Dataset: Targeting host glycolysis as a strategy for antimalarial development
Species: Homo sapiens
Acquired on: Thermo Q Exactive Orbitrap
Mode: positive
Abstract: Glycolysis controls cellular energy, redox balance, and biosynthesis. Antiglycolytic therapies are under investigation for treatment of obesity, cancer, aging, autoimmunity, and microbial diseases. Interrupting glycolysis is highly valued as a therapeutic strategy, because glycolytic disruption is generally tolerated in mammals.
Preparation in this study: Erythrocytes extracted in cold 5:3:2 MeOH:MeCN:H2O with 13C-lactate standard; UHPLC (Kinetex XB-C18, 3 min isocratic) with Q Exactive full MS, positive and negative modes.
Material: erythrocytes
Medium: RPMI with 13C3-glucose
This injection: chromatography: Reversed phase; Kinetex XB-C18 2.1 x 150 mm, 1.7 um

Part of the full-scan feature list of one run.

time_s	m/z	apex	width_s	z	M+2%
48	79.022	6.4e7	7	-	-
48	100.076	1.1e7	9	-	-
48	74.061	1.1e7	8	-	-
48	90.092	8.2e5	11	-	-
51	79.024	5.2e5	10	-	-
53	100.076	1.0e7	5	-	-
54	79.022	6.0e7	6	-	-
54	83.038	4.1e5	3	-	-
56	141.007	2.1e6	5	1	47
56	117.991	1.5e6	5	1	49
56	159.017	1.2e6	5	1	43
56	136.001	9.1e5	5	1	45
56	94.546	4.3e5	3	-	-
57	112.896	5.8e6	3	-	-
57	110.009	4.1e6	4	1	14
57	165.007	4.2e5	7	-	-
57	231.971	3.8e5	5	1	57
58	151.035	9.0e6	8	1	14
58	94.046	4.9e6	7	-	-
58	123.041	4.6e6	8	1	15
58	83.537	2.2e6	8	-	-
58	157.084	2.0e6	15	-	-
58	152.036	1.1e6	8	1	-
58	73.533	1.1e6	7	-	-
58	96.923	1.1e6	10	-	-
58	83.040	9.1e5	8	-	-
58	141.051	8.4e5	7	1	14
58	146.030	8.4e5	7	1	18
58	95.045	7.6e5	7	-	-
58	101.031	6.3e5	7	-	-
58	94.546	6.2e5	7	-	-
58	128.020	1.2e7	8	1	14
58	122.925	3.7e6	2	-	-
58	83.038	1.8e6	8	-	-
58	105.004	1.8e6	7	1	15
58	129.020	1.5e6	8	1	-
58	112.113	1.2e6	6	-	-
58	86.994	7.8e5	7	1	15
58	101.026	6.4e5	7	-	-
58	111.010	5.3e5	8	-	-
58	158.165	5.1e5	9	-	-
58	72.029	4.4e5	7	-	-
58	71.530	4.1e5	7	-	-
59	82.538	1.3e7	5	1	-
59	146.165	6.6e6	6	1	-
59	100.025	5.3e6	7	1	16
59	71.030	2.8e6	7	-	-
59	129.139	2.5e6	6	1	-
59	82.015	2.3e6	7	1	14
59	133.097	1.8e6	13	-	-
59	215.223	1.6e6	6	1	-
59	147.113	1.4e6	13	1	-
59	118.035	1.1e6	7	1	16
59	130.087	7.6e5	18	-	-
59	79.019	6.8e5	11	-	-
59	124.042	5.8e5	7	-	-
59	242.000	5.1e5	5	1	26
60	203.223	8.4e6	6	1	-
60	112.896	6.7e6	9	-	-
60	114.893	2.0e6	11	-	-
60	91.543	4.6e5	7	-	-
61	320.866	1.6e6	7	1	39
61	101.004	1.4e6	14	-	-
61	236.905	7.6e5	7	1	29
61	288.918	6.1e5	7	-	-
62	304.892	1.0e6	7	1	27
62	388.854	4.1e5	6	-	-
62	116.978	4.1e5	12	-	-
62	122.925	2.7e7	4	-	-
63	400.820	4.8e5	7	-	-
64	248.871	1.2e6	9	-	-
64	250.868	5.3e5	9	-	-
64	264.845	4.5e6	9	1	49
64	189.160	3.1e6	7	1	-
64	173.058	2.3e6	12	1	6
64	90.977	1.3e6	9	-	-
64	394.874	1.1e6	7	-	-
64	193.035	8.1e5	8	-	-
64	500.755	6.9e5	7	-	-
64	484.781	6.7e5	7	-	-
64	239.162	6.3e5	14	-	-
64	462.862	5.9e5	6	-	-
64	226.952	5.7e5	8	-	-
64	546.823	5.3e5	6	-	-
64	568.742	4.8e5	7	-	-
64	486.778	4.1e5	7	-	-
64	584.716	3.9e5	6	-	-
64	468.807	3.8e5	7	-	-
64	268.840	3.8e5	9	-	-
65	122.925	3.8e7	5	1	15
65	274.873	1.9e7	7	1	21
65	290.847	1.3e7	7	1	29
65	258.900	8.9e6	7	1	16
65	426.822	3.5e6	7	1	29
65	242.926	3.4e6	7	1	8
65	494.810	2.7e6	7	1	28
65	410.848	2.6e6	7	1	21
65	342.861	2.3e6	7	1	23
65	478.836	1.6e6	7	1	21
65	106.951	1.6e6	9	-	-
65	280.819	1.2e6	8	-	-
65	562.797	1.1e6	7	-	-
65	594.745	1.0e6	6	-	-
65	209.009	9.3e5	8	-	-
65	174.938	9.3e5	8	-	-
65	662.732	9.2e5	7	-	-
65	646.758	8.4e5	6	-	-
65	416.793	7.3e5	8	-	-
65	282.816	7.0e5	8	-	-
65	678.706	6.5e5	6	-	-
65	730.720	6.2e5	6	1	49
65	432.767	5.9e5	7	-	-
65	746.694	5.5e5	6	-	-
65	714.746	5.3e5	6	-	-
65	580.769	5.2e5	6	-	-
65	630.785	5.2e5	6	-	-
65	542.731	5.2e5	6	-	-
65	610.719	5.0e5	5	-	-
65	502.752	4.7e5	7	-	-
65	516.729	4.6e5	7	-	-
65	814.681	4.4e5	6	-	-
65	418.791	4.2e5	8	-	-
65	294.843	4.0e5	7	-	-
65	798.707	3.9e5	6	-	-
66	206.886	9.1e6	7	1	22
66	190.912	5.7e6	7	1	16
66	510.784	3.0e6	7	1	33
66	358.835	2.7e6	7	1	29
66	442.796	2.5e6	7	1	38
66	526.758	1.7e6	7	1	43
66	578.771	1.4e6	7	-	-
66	326.887	1.1e6	7	-	-
66	458.770	7.4e5	6	-	-
66	374.809	5.0e5	7	-	-
66	596.743	4.8e5	6	-	-
66	664.731	3.9e5	6	-	-
66	200.068	1.5e6	5	-	-
67	236.080	1.9e6	6	1	-
67	718.851	6.9e5	3	-	-
67	786.838	4.5e5	3	-	-
67	688.901	4.2e5	3	-	-
68	315.018	5.4e7	4	1	17
68	299.044	3.5e7	4	1	8
68	398.979	9.7e6	3	1	24
68	383.005	8.8e6	3	1	17
68	283.070	5.4e6	4	1	5
68	466.967	4.7e6	3	1	26
68	450.993	4.0e6	3	1	16
68	367.031	3.4e6	3	1	10
68	287.162	2.5e6	12	-	-
68	534.954	2.5e6	3	1	25
68	550.928	2.1e6	3	1	34
68	482.941	1.9e6	3	1	37
68	618.916	1.7e6	3	1	29
68	518.980	1.4e6	3	-	-
68	435.019	1.4e6	3	-	-
68	702.877	1.3e6	3	-	-
68	317.115	1.3e6	10	1	-
68	84.912	1.2e6	10	-	-
68	602.942	1.2e6	3	-	-
68	686.903	1.2e6	3	-	-
68	634.889	1.2e6	3	-	-
68	357.250	1.1e6	11	-	-
68	207.989	1.1e6	3	-	-
68	659.060	8.6e5	3	-	-
68	255.136	8.0e5	11	-	-
68	566.902	7.5e5	3	-	-
68	586.968	7.5e5	3	-	-
68	727.047	7.4e5	3	-	-
68	670.929	7.4e5	3	-	-
68	192.015	7.1e5	3	-	-
68	743.021	6.5e5	3	-	-
68	351.057	6.2e5	3	-	-
68	242.079	5.9e5	4	-	-
68	770.864	5.7e5	3	-	-
68	86.909	5.2e5	10	-	-
68	704.875	5.2e5	3	-	-
68	372.976	5.0e5	5	-	-
68	636.887	4.5e5	3	-	-
68	720.849	4.5e5	3	-	-
68	456.938	4.3e5	4	-	-
68	233.079	4.2e5	14	-	-
68	319.012	4.2e5	3	-	-
68	388.950	4.1e5	6	-	-
68	213.075	4.0e5	6	-	-
68	165.967	4.0e5	3	-	-
68	277.062	2.3e8	4	1	10
68	261.088	6.9e7	4	1	4
68	170.033	7.1e6	4	1	8
68	175.119	4.0e6	6	1	-
68	222.988	3.9e6	3	-	-
68	591.073	3.6e6	3	1	31
68	575.099	3.5e6	3	1	22
68	207.014	2.9e6	3	-	-
68	559.125	1.5e6	3	-	-
68	208.973	1.1e6	3	-	-
68	521.169	9.5e5	3	-	-
68	152.022	7.6e5	4	-	-
68	643.086	7.4e5	3	-	-
68	181.962	7.3e5	3	-	-
